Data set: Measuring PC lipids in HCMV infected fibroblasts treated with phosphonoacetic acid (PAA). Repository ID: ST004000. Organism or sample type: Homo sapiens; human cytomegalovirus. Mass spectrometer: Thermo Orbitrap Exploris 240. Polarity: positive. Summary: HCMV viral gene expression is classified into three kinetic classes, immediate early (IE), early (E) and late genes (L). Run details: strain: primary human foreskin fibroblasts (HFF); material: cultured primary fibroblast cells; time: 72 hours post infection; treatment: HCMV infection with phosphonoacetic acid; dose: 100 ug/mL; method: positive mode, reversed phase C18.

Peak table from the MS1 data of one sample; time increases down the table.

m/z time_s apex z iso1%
699.2556 1024 8.0e4 - -
591.4805 1024 6.9e4 - -
863.6497 1024 6.6e4 - -
558.4720 1025 6.6e4 - -
507.4235 1025 6.4e4 - -
213.2042 1026 7.4e4 - -
589.1901 1026 6.6e4 - -
562.4466 1027 1.4e5 - -
685.4360 1027 6.9e4 - -
726.5023 1027 1.1e5 - -
556.2548 1027 1.0e5 - -
468.0050 1027 7.7e4 - -
266.2227 1028 8.4e4 - -
614.4832 1029 8.9e4 - -
482.0206 1029 7.1e4 - -
468.3891 1029 6.7e4 - -
753.5678 1030 1.1e5 - -
311.2942 1030 6.2e4 - -
719.4366 1031 9.6e4 - -
680.7029 1031 8.2e4 - -
705.4209 1032 7.1e4 - -
220.2059 1032 6.8e4 - -
536.1650 1033 8.2e4 - -
564.4257 1033 6.7e4 - -
906.2594 1034 7.5e4 - -
576.2976 1034 6.4e4 - -
611.1848 1035 1.0e5 - -
738.5493 1035 6.6e4 - -
871.6478 1036 1.5e5 - -
546.4517 1036 1.5e5 - -
210.0712 1036 7.3e4 - -
575.1749 1036 6.9e4 - -
540.4471 1037 1.0e5 - -
468.0049 1037 7.7e4 - -
458.4204 1038 1.7e5 - -
562.4019 1038 1.0e5 - -
422.3264 1038 8.8e4 - -
300.0722 1038 6.3e4 - -
533.4027 1038 6.2e4 - -
545.4391 1040 6.7e4 - -
556.2549 1041 7.8e4 - -
213.2042 1041 6.8e4 - -
561.4341 1041 6.6e4 - -
298.2113 1041 6.6e4 - -
642.5667 1042 6.8e4 - -
277.1798 1043 1.0e5 - -
574.4465 1043 9.1e4 - -
705.4202 1043 8.2e4 - -
547.4179 1045 8.5e4 - -
512.4153 1046 8.2e4 - -
236.1726 1046 7.9e4 - -
680.7025 1046 6.4e4 - -
468.3890 1046 6.3e4 - -
224.2009 1046 6.2e4 - -
531.4619 1047 6.3e4 - -
452.3642 1048 6.8e5 - -
533.4027 1048 1.1e5 - -
447.3468 1048 7.1e4 - -
310.2311 1049 5.3e5 - -
423.3258 1049 1.2e5 - -
207.1855 1049 1.1e5 - -
687.2007 1049 7.0e4 - -
240.2322 1049 6.5e4 - -
835.2395 1050 8.6e4 - -
225.2092 1051 2.0e5 - -
699.2556 1051 1.3e5 - -
438.3788 1051 8.3e4 - -
907.2599 1051 7.3e4 - -
262.1518 1051 6.8e4 - -
506.4200 1052 1.7e5 - -
283.2631 1052 1.3e5 - -
694.7183 1052 9.6e4 1 54
544.1377 1052 7.8e4 - -
738.5503 1052 7.6e4 - -
220.2060 1052 7.5e4 - -
515.8910 1052 6.7e4 - -
200.2009 1053 6.1e5 - -
252.2070 1053 7.9e4 - -
872.6509 1054 1.0e5 - -
596.6087 1054 8.7e4 - -
206.1903 1054 1.2e5 - -
562.2815 1054 7.3e4 - -
677.3892 1054 6.8e4 - -
532.3995 1055 1.9e5 - -
724.5336 1055 1.1e5 - -
530.4202 1055 9.7e4 - -
512.4155 1055 7.6e4 - -
592.4571 1055 6.4e4 - -
453.4777 1056 9.5e4 - -
210.1852 1056 7.1e4 - -
566.5700 1057 1.7e5 - -
312.3261 1057 9.7e4 - -
705.4208 1057 9.6e4 - -
907.2599 1059 6.4e4 - -
467.3827 1060 1.1e5 - -
394.2223 1060 7.2e4 - -
712.4856 1060 6.7e4 - -
211.1936 1061 1.0e5 - -
240.2322 1061 8.5e4 - -
660.6143 1061 6.3e4 - -
